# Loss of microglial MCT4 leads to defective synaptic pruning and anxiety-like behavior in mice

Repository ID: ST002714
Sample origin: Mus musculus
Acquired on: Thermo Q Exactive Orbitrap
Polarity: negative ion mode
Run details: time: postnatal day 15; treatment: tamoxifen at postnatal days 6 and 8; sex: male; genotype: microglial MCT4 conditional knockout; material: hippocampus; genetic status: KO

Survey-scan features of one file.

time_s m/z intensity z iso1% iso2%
118 772.528 3.2e4 - - -
118 311.117 2.5e4 1 14 -
118 882.529 2.5e4 - - -
118 818.591 1.7e4 1 59 -
118 804.575 1.7e4 1 52 -
118 608.320 1.7e4 1 42 -
118 790.561 1.6e4 1 54 25
118 391.288 1.4e4 - - -
118 281.124 1.4e4 - - -
118 761.581 1.3e4 - - -
118 814.538 1.2e4 - - -
118 788.544 1.0e4 - - -
118 830.591 1.0e4 1 60 -
118 528.309 9.9e3 - - -
118 810.528 9.9e3 - - -
118 437.267 9.9e3 - - -
118 421.262 9.7e3 - - -
118 836.539 8.2e3 - - -
118 343.106 8.0e3 - - -
118 229.180 7.0e3 - - -
118 525.281 6.4e3 - - -
118 845.610 6.1e3 - - -
118 786.529 5.7e3 - - -
118 739.510 5.2e3 - - -
118 804.612 5.2e3 - - -
118 931.491 5.1e3 - - -
118 375.259 4.9e3 - - -
118 191.107 4.8e3 - - -
118 354.203 4.7e3 - - -
118 439.183 4.0e3 - - -
118 817.578 3.4e3 - - -
118 634.336 1.5e4 1 36 -
118 503.162 9.3e3 - - -
118 355.107 6.2e3 - - -
118 341.091 6.1e3 - - -
118 355.089 6.1e3 - - -
118 347.094 5.1e3 - - -
118 912.574 3.8e3 - - -
119 323.223 8.0e4 1 21 -
119 832.513 9.7e3 - - -
119 299.186 9.7e3 - - -
119 462.299 9.1e3 - - -
119 279.091 6.3e3 - - -
119 409.262 5.3e3 - - -
119 808.512 4.1e3 - - -
119 405.267 7.5e4 - - -
119 411.169 4.6e4 1 27 9
119 834.531 4.2e4 1 45 -
119 221.103 3.9e4 - - -
119 383.174 3.4e4 1 20 -
119 878.497 2.5e4 1 58 -
119 883.532 1.7e4 1 33 -
119 854.497 1.1e4 - - -
119 844.606 1.1e4 - - -
119 500.278 9.9e3 - - -
119 489.147 9.2e3 - - -
119 556.304 8.6e3 - - -
119 227.165 8.4e3 - - -
119 816.576 7.8e3 - - -
119 161.912 7.7e3 - - -
119 802.560 7.5e3 - - -
119 760.514 6.8e3 - - -
119 774.535 5.4e3 - - -
119 375.259 5.2e3 - - -
119 427.200 4.8e3 - - -
119 422.149 4.7e3 - - -
119 339.235 3.8e3 - - -
119 866.591 3.6e3 - - -
119 828.573 3.5e3 - - -
120 357.247 8.9e3 - - -
120 241.180 4.1e3 - - -
120 285.207 5.3e3 - - -
121 240.058 3.4e4 - - -
121 521.118 3.0e3 - - -
122 125.899 3.7e3 - - -
123 841.502 7.3e4 - - -
123 419.151 4.8e4 1 24 45
123 554.346 3.0e4 1 32 -
123 540.330 2.0e4 1 27 -
123 381.195 1.1e4 - - -
123 169.122 8.7e3 - - -
123 417.267 6.6e3 - - -
123 766.531 4.0e3 - - -
123 307.202 3.7e3 - - -
123 762.564 3.6e3 - - -
123 815.541 7.1e3 - - -
123 389.253 4.3e3 - - -
123 296.223 3.2e3 - - -
123 504.163 3.0e3 - - -
124 487.419 9.9e3 - - -
124 868.518 7.6e3 - - -
124 191.107 6.1e3 - - -
124 459.202 4.8e4 - - -
124 855.502 1.4e4 1 57 -
124 513.237 3.2e3 - - -
125 881.518 3.0e4 - - -
125 429.212 3.7e3 - - -
126 454.273 5.7e4 - - -
126 838.539 1.2e4 1 54 -
126 455.267 1.1e4 1 33 -
